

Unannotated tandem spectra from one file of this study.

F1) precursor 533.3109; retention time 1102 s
strong (>30%): 335.198 353.210 354.207 371.220 389.231
medium (5-30%): 372.231 390.240 533.310
